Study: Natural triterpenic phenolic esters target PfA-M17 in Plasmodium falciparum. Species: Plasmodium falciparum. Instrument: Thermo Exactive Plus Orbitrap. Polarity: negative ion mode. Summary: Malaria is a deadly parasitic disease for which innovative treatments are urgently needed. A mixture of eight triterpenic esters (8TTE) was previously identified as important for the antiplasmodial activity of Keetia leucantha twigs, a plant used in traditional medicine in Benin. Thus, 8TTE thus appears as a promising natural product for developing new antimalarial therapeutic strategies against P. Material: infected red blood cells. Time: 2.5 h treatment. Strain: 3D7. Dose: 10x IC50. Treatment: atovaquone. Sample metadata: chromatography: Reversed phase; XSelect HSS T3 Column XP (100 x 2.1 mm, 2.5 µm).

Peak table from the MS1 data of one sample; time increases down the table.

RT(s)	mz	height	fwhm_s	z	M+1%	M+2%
891	159.098	1.5e6	2	-	-	-
891	203.109	1.1e6	7	-	-	-
891	459.342	7.0e5	7	1	24	-
891	159.087	5.0e5	5	-	-	-
892	221.119	6.7e5	6	-	-	-
892	393.267	4.8e5	7	-	-	-
892	404.264	4.8e5	8	1	25	-
892	327.197	6.1e5	5	1	19	-
893	333.190	9.2e5	8	-	-	-
893	343.097	7.7e5	7	1	14	-
893	358.222	6.1e5	9	1	20	-
893	357.047	4.5e5	7	-	-	-
893	392.264	2.2e6	7	-	-	-
893	315.180	1.7e6	5	1	18	-
893	241.105	1.0e6	7	1	11	-
893	225.160	4.3e5	11	-	-	-
894	156.074	3.7e6	6	1	4	-
894	155.074	4.9e5	4	-	-	-
894	384.238	1.9e6	6	1	20	-
894	242.211	1.1e6	13	1	15	-
894	317.195	7.2e5	6	1	17	-
894	155.068	5.0e5	5	-	-	-
895	316.211	2.4e6	14	1	18	-
895	224.128	5.1e5	12	-	-	-
895	258.133	4.8e5	22	-	-	-
895	186.076	4.6e5	6	-	-	-
895	219.103	4.4e5	5	-	-	-
896	386.253	2.0e6	6	1	22	-
896	390.248	5.5e5	6	1	23	-
896	273.181	3.8e5	24	1	19	-
897	264.136	2.8e6	14	1	12	31
897	286.165	1.1e6	7	1	16	-
897	139.076	9.0e5	8	1	11	-
897	214.180	3.1e6	6	-	-	-
897	226.144	2.3e6	7	1	13	-
897	157.090	4.6e5	4	-	-	-
898	200.985	5.1e5	5	-	-	-
899	160.105	3.8e6	2	-	-	-
899	166.022	8.4e5	5	1	11	-
899	204.123	3.9e5	15	-	-	-
900	191.092	3.2e6	2	-	-	-
901	191.019	2.8e6	4	-	-	-
901	303.191	2.5e6	15	-	-	-
901	144.102	5.0e5	19	-	-	-
902	243.170	6.5e5	31	1	14	-
902	331.259	5.3e5	9	-	-	-
902	304.194	4.0e5	13	-	-	-
903	144.066	3.4e6	2	1	7	-
903	191.092	2.9e6	5	-	-	-
903	345.274	2.6e6	9	1	20	-
904	258.206	1.0e6	10	1	16	-
905	247.117	7.4e5	7	-	-	-
905	347.170	2.0e6	5	1	17	-
905	402.248	1.4e6	9	1	22	-
905	319.175	1.0e6	5	1	17	-
906	146.090	3.4e6	7	1	3	-
906	143.071	2.6e6	5	1	8	22
906	320.061	1.8e6	6	1	11	-
906	406.243	7.0e5	8	1	20	-
906	371.026	3.8e5	6	-	-	-
907	225.112	2.3e6	6	1	15	-
908	170.082	2.6e6	2	-	-	-
909	191.019	3.1e6	10	-	-	-
909	173.085	4.7e5	3	-	-	-
909	145.089	4.4e5	5	-	-	-
909	188.092	4.1e6	6	1	8	-
909	300.180	6.8e5	9	1	17	-
910	287.196	6.7e5	9	1	14	-
911	156.945	3.1e6	10	-	-	-
911	214.180	2.7e6	5	-	-	-
911	201.076	3.9e5	6	-	-	-
912	217.071	4.0e6	5	1	11	1
912	256.227	9.2e5	12	1	15	-
912	142.087	6.6e5	8	-	-	-
912	610.110	5.2e5	5	1	22	-
912	142.123	1.4e6	13	1	8	-
912	202.108	1.3e6	7	1	9	-
912	189.076	9.9e5	6	1	8	-
912	304.551	7.1e5	5	2	20	-
913	128.108	5.4e5	6	-	-	-
913	111.081	4.2e6	5	-	-	-
913	246.170	1.8e6	3	-	-	-
913	172.097	1.5e6	15	-	-	-
914	159.066	3.1e6	6	1	8	-
914	129.055	6.0e5	6	1	8	-
915	284.222	3.2e6	7	1	17	2
915	214.180	2.5e6	3	-	-	-
916	187.097	3.4e6	3	-	-	-
916	302.232	8.9e5	7	1	17	-
916	250.120	4.0e5	11	-	-	-
917	274.165	3.8e6	15	1	16	-
917	300.217	1.1e6	7	1	16	-
918	187.097	4.2e6	3	1	11	-
918	137.024	3.8e6	5	1	8	-
918	328.248	3.6e6	10	1	19	2
918	481.975	3.4e6	5	1	9	3
918	169.086	5.2e5	6	-	-	-
919	171.066	1.4e6	6	1	9	-
919	226.144	2.6e6	3	-	-	-
919	203.092	5.2e5	16	-	-	-
920	465.980	8.0e5	6	1	10	-
921	286.165	1.8e6	14	1	14	-
921	290.160	1.3e6	7	1	14	-
921	182.118	7.0e5	9	1	11	-
921	230.139	6.9e5	8	1	11	-
922	226.144	4.1e6	2	1	13	-
922	266.115	6.5e5	8	-	-	-
922	420.259	9.5e5	14	1	23	-
922	375.248	5.4e5	6	1	20	-
922	404.264	4.0e5	6	1	23	-
923	406.279	5.2e5	13	1	22	-
923	392.264	4.2e5	13	1	24	-
923	192.138	3.7e5	20	-	-	-
923	306.191	2.8e6	10	1	15	-
923	334.222	4.5e5	12	1	18	-
924	390.248	2.3e6	5	1	19	-
924	162.982	7.3e5	5	-	-	-
924	521.981	3.4e6	6	1	12	-
924	200.128	5.7e5	16	1	11	-
925	168.102	5.1e5	9	-	-	-
925	442.015	3.8e5	6	1	13	-
926	185.081	2.8e6	6	1	9	-
926	300.180	8.1e5	9	1	14	-
926	491.332	5.1e5	6	1	36	-
926	432.258	4.6e5	6	1	25	-
926	440.914	3.7e6	6	1	5	-
926	158.118	2.4e6	11	1	9	-
926	286.933	6.6e5	6	-	-	-
926	658.923	4.2e5	6	-	-	-
927	166.974	1.8e6	6	1	3	-
927	530.909	1.3e6	4	1	9	-
927	402.993	5.3e5	5	-	-	-
927	246.163	5.8e5	11	-	-	-
928	246.165	6.4e5	8	-	-	-
928	174.953	3.9e5	4	-	-	-
929	141.091	9.0e5	9	1	10	-
929	186.113	1.8e6	5	1	10	-
929	208.133	7.3e5	6	1	12	-
929	229.143	6.8e5	17	-	-	-
930	135.045	5.9e5	4	-	-	-
930	184.097	5.0e5	4	-	-	-
930	198.149	3.9e5	16	-	-	-
930	214.144	1.8e6	6	-	-	-
930	258.170	4.7e5	12	1	14	-
930	302.196	4.1e5	20	1	19	-
933	703.931	4.9e5	8	-	-	-
934	681.949	3.6e6	6	1	13	5
934	426.020	1.4e6	6	1	11	3
934	527.968	1.2e6	7	1	11	4
935	547.731	4.1e5	7	2	57	-
935	506.005	4.0e5	6	-	-	-
936	480.980	1.4e6	5	1	10	3
936	288.144	4.1e5	7	1	16	-
937	286.237	4.0e6	8	1	17	1
937	357.274	5.2e5	12	1	21	-
938	285.253	4.1e5	16	1	18	-
939	345.238	1.4e6	16	1	20	-
939	411.394	7.4e5	8	1	29	4
939	489.992	1.1e6	6	1	13	3
941	404.264	2.1e6	6	1	23	2
941	283.238	4.4e5	12	1	19	-
941	298.237	2.6e6	7	1	19	2
942	545.415	5.2e5	7	1	31	-
944	256.227	2.2e6	7	1	16	1
944	300.253	1.0e6	21	1	18	-
948	332.207	4.9e5	11	1	17	-
949	368.183	3.8e5	10	-	-	-
950	300.180	5.0e5	9	1	16	-
950	272.222	1.3e6	7	1	16	-
950	355.332	6.2e5	19	1	24	-
951	415.352	2.2e6	21	1	26	3
951	391.308	8.4e5	19	1	22	33
951	401.337	6.2e5	24	1	24	-
955	270.206	1.4e6	10	1	17	1
957	286.165	5.1e5	9	1	15	-
958	356.207	7.2e5	9	1	19	-
958	296.185	6.1e5	9	1	17	-
959	268.227	9.5e5	8	1	18	-
959	300.217	6.0e5	17	1	18	6
960	254.212	7.4e5	7	1	16	-
960	304.175	3.9e5	9	1	14	-
961	329.243	6.3e5	13	1	19	-
961	302.196	4.2e5	9	1	17	-
961	274.165	1.8e6	17	1	15	-
963	375.249	4.3e5	7	1	20	-
964	399.321	8.8e5	10	1	25	3
964	339.300	3.9e5	10	1	22	-
967	343.259	4.9e5	12	1	22	-
967	256.227	1.1e6	8	1	17	-
967	273.181	8.5e5	8	1	14	-
972	432.258	6.6e5	6	1	24	3
974	319.211	1.3e6	5	1	17	-
975	286.237	3.7e6	10	1	17	1
975	456.295	5.7e5	7	1	25	-
976	388.269	4.2e5	11	-	-	-
978	261.133	1.9e6	6	1	13	-
978	390.248	4.5e5	8	1	21	-
978	387.285	8.8e5	12	1	21	-
978	533.415	6.2e5	9	1	29	6
980	448.290	7.7e5	5	1	24	-
981	476.369	1.6e6	8	1	26	4
981	282.147	1.4e6	11	1	14	31
981	270.170	5.0e5	8	1	15	-
982	287.196	2.0e6	11	1	15	-
983	385.269	9.9e5	5	1	20	-
984	515.404	6.2e5	7	1	29	4
986	270.243	1.3e6	8	1	17	-
986	299.233	4.3e5	19	1	18	-
987	268.227	2.6e6	7	1	17	1
988	397.306	1.9e6	10	1	24	3
989	296.222	4.1e5	8	1	17	-
991	259.165	9.4e5	12	1	13	-
991	258.170	2.9e6	7	1	14	4
991	314.196	1.4e6	8	1	17	-
991	420.259	1.1e6	6	1	22	4
993	472.301	4.0e5	7	1	21	-
993	459.306	2.3e6	7	1	25	4
993	440.311	3.7e5	8	1	26	8
994	296.185	1.2e6	8	1	17	-
996	570.446	6.0e5	7	1	32	6
996	266.175	5.5e5	8	1	16	-
997	279.206	4.2e5	8	1	17	-
998	634.318	7.7e5	8	1	30	6
998	264.243	8.1e5	12	1	17	-
999	357.311	2.9e6	14	1	23	-
999	395.290	8.0e5	13	1	27	-
999	272.185	6.9e5	13	-	-	-
999	289.164	5.4e5	17	-	-	-
1000	547.430	2.2e6	9	1	34	6
1000	343.259	7.9e5	10	1	21	-
1000	658.571	6.2e5	7	1	42	8
1000	528.436	5.6e5	7	1	33	-
1000	393.287	4.8e5	14	-	-	-
1000	513.425	3.9e5	6	1	32	-
1000	302.195	5.4e5	13	1	18	-
1001	586.477	6.3e5	14	1	39	7
1001	545.415	6.0e5	6	1	34	-
1004	285.217	5.4e5	12	1	16	-
1004	321.193	4.1e5	10	1	16	30
1005	345.238	1.3e6	15	-	-	-
1005	344.243	5.9e5	19	1	16	-
1005	258.133	5.0e5	8	1	14	-
1007	332.260	3.9e5	7	-	-	-
1008	559.394	6.6e5	9	1	30	5
1008	300.244	4.2e5	5	-	-	-
1008	533.415	3.8e5	9	1	29	-
1009	300.244	6.7e5	12	1	29	-
1011	601.513	1.4e6	6	1	36	7
1012	286.165	7.9e5	9	1	18	-
1012	459.378	1.9e6	7	1	26	4
1012	314.196	1.7e6	8	1	17	-
1012	544.431	4.5e5	7	1	31	8
1013	445.363	4.2e5	9	1	26	-
1014	314.269	7.1e5	8	1	20	-
1014	413.337	4.1e5	17	1	27	-
1017	330.227	3.8e5	8	1	21	-
1017	529.420	2.1e6	7	1	30	5
1017	515.404	5.2e5	9	1	30	-
1017	401.337	4.9e5	18	1	26	-
1018	387.285	9.7e5	7	1	22	15
1018	426.105	3.9e5	9	1	14	-
1019	264.136	7.2e5	9	1	13	35
1019	316.211	1.7e6	11	1	19	-
1020	499.410	2.6e6	9	1	31	5
1020	252.196	6.5e5	8	1	18	-
1020	429.368	2.1e6	17	1	27	4
1021	513.388	2.6e6	7	1	29	5
1021	443.347	1.0e6	11	1	26	4
1021	285.253	8.9e5	15	1	17	-
1022	345.274	5.2e5	16	1	20	-
1023	261.133	2.4e6	7	1	15	-
1023	332.260	9.7e5	16	-	-	-
1024	531.399	5.6e5	9	1	30	5
1025	318.191	3.9e5	9	1	20	9
1026	355.295	6.9e5	11	1	22	-
1027	284.187	2.7e6	2	1	15	-
1028	497.394	6.9e5	8	1	28	-
1029	284.186	2.0e6	7	-	-	-
1029	483.415	1.0e6	6	1	32	5
1029	300.217	5.0e5	20	1	20	-
1031	445.697	7.1e5	6	2	46	-
1031	351.264	6.7e5	10	1	26	-
1031	359.254	2.2e6	14	1	19	2
1031	302.159	6.4e5	8	1	16	-
1031	299.233	3.9e5	17	-	-	-
1032	256.154	1.3e6	8	1	14	-
1032	284.258	9.8e5	9	1	20	-
1033	258.133	3.8e6	6	1	13	-
1033	355.259	8.2e5	10	1	22	-
1035	258.170	8.5e5	9	1	16	-
1037	260.185	3.8e5	9	1	14	-
1038	332.206	2.9e6	6	1	17	-
1038	368.183	8.3e5	6	1	18	33
1039	397.305	3.6e6	10	1	25	3
1039	337.285	4.7e5	10	1	22	-
1039	278.175	2.9e6	8	1	19	1
1040	338.196	1.2e6	7	1	18	-
1040	271.238	6.5e5	12	1	18	-
1040	545.342	1.3e6	6	1	29	5
1041	491.311	8.1e5	5	1	34	5
1042	425.300	4.3e5	8	1	26	-
1042	353.047	3.8e6	6	1	19	5
1042	441.295	1.3e6	9	1	25	4
1042	499.301	3.9e5	5	1	25	-
1043	353.279	2.6e6	7	1	22	2
1043	425.264	1.7e6	5	1	23	3
1043	552.436	1.6e6	6	1	35	6
1043	459.306	9.5e5	7	1	28	4
1043	399.321	3.0e6	11	1	24	3
1043	339.300	1.0e6	11	1	22	-
1044	439.279	6.6e5	7	-	-	-
1044	427.316	6.0e5	5	1	24	-
1045	375.277	3.8e5	12	1	24	30
1046	296.185	1.1e6	7	1	18	-
1046	422.301	1.1e6	5	1	24	-
1046	286.201	7.3e5	10	-	-	-
1046	457.290	7.0e5	6	1	23	-
1046	428.311	6.2e5	8	1	28	-
1046	282.170	4.7e5	6	1	17	-
1046	302.232	4.7e5	8	1	17	-
1047	274.201	3.9e6	10	1	16	-
1047	250.180	6.9e5	6	1	16	-
1047	356.206	5.1e5	7	1	21	-
1047	485.430	7.7e5	5	1	30	-
1048	429.368	8.4e5	6	1	26	-
1048	480.415	5.8e5	5	1	32	-
1048	330.227	5.1e5	9	1	16	-
1048	443.347	3.8e5	7	-	-	-
1048	499.410	3.6e6	5	1	30	5
1048	316.211	2.5e6	8	1	18	-
1048	332.260	1.9e6	6	1	17	4
1048	331.264	4.5e5	5	-	-	-
1048	433.355	3.9e5	5	1	24	31
1049	260.149	1.6e6	6	1	12	-
1049	266.211	7.3e5	6	1	18	-
1049	262.165	6.4e5	8	1	11	-
1049	457.399	6.0e5	7	1	27	-
1051	624.529	5.2e5	5	1	44	-
1051	566.451	8.2e5	8	1	39	-
1052	526.384	5.5e5	10	2	61	-
1052	564.436	5.2e5	8	1	29	-
1052	434.301	5.0e5	7	-	-	-
1052	436.316	2.7e6	8	1	27	4
1052	541.347	5.9e5	7	1	35	-
1053	473.321	3.4e6	9	1	30	-
1053	510.389	2.6e6	7	1	32	5
1053	385.269	2.6e6	7	1	20	-
1053	314.196	2.4e6	10	1	16	-
1053	441.332	2.3e6	7	1	23	4
1053	308.147	1.9e6	7	1	15	-
1053	332.168	1.6e6	7	1	10	-
1053	282.243	1.5e6	6	1	15	-
1053	424.089	1.1e6	7	-	-	-
1053	316.175	1.0e6	7	1	18	-
1053	400.232	9.9e5	8	-	-	-
1053	262.120	7.0e5	6	1	14	34
1053	386.253	6.6e5	8	1	22	-
1053	402.248	6.1e5	8	-	-	-
1053	502.177	5.9e5	4	1	18	27
1053	466.327	4.5e5	6	1	25	-
1053	523.337	4.4e5	8	1	27	-
1054	288.162	3.2e6	6	1	25	-
1054	475.277	1.7e6	6	1	25	-
1054	525.352	9.1e5	8	1	27	-
1054	287.165	7.6e5	5	-	-	-
1054	483.305	7.3e5	6	1	28	-
1054	511.337	6.0e5	6	1	32	-
1054	413.353	5.5e5	6	-	-	-
1054	454.326	4.9e5	9	1	31	-
1054	485.321	3.7e5	10	1	25	-
1054	459.306	2.4e6	6	1	23	4
1054	331.172	7.1e5	7	-	-	-
1054	452.312	6.7e5	6	1	29	32
1054	278.115	6.7e5	6	-	-	-
1054	302.159	5.9e5	8	1	19	-
1054	293.179	4.3e5	7	-	-	-
1055	527.404	3.7e6	6	1	31	6
1055	284.185	2.8e6	7	1	17	-
1055	439.280	2.0e6	6	1	24	-
1055	559.357	3.8e5	11	-	-	-
1056	306.191	2.3e6	16	1	17	-
1056	457.326	2.1e6	8	1	26	4
1056	258.170	1.0e6	10	1	14	-
1056	543.399	7.9e5	5	-	-	-
1056	471.342	7.5e5	7	1	23	-
1056	522.353	6.6e5	6	1	31	-
1056	395.290	4.7e5	17	1	22	-
1056	289.212	4.6e5	10	-	-	-
1056	540.363	4.5e5	8	1	28	-
1056	456.342	4.5e5	7	1	22	-
1056	467.311	4.0e5	10	1	26	-
1056	425.301	3.9e5	10	1	26	-
1056	510.425	3.7e5	5	1	22	-
1057	439.316	3.6e6	6	1	28	3
1057	515.332	4.2e5	15	1	29	-
1057	310.237	4.3e5	6	1	23	-
1058	423.285	6.3e5	6	1	27	-
1059	300.217	1.1e6	8	1	17	-
1059	471.305	2.8e6	11	1	29	4
1059	545.415	6.1e5	5	1	31	-
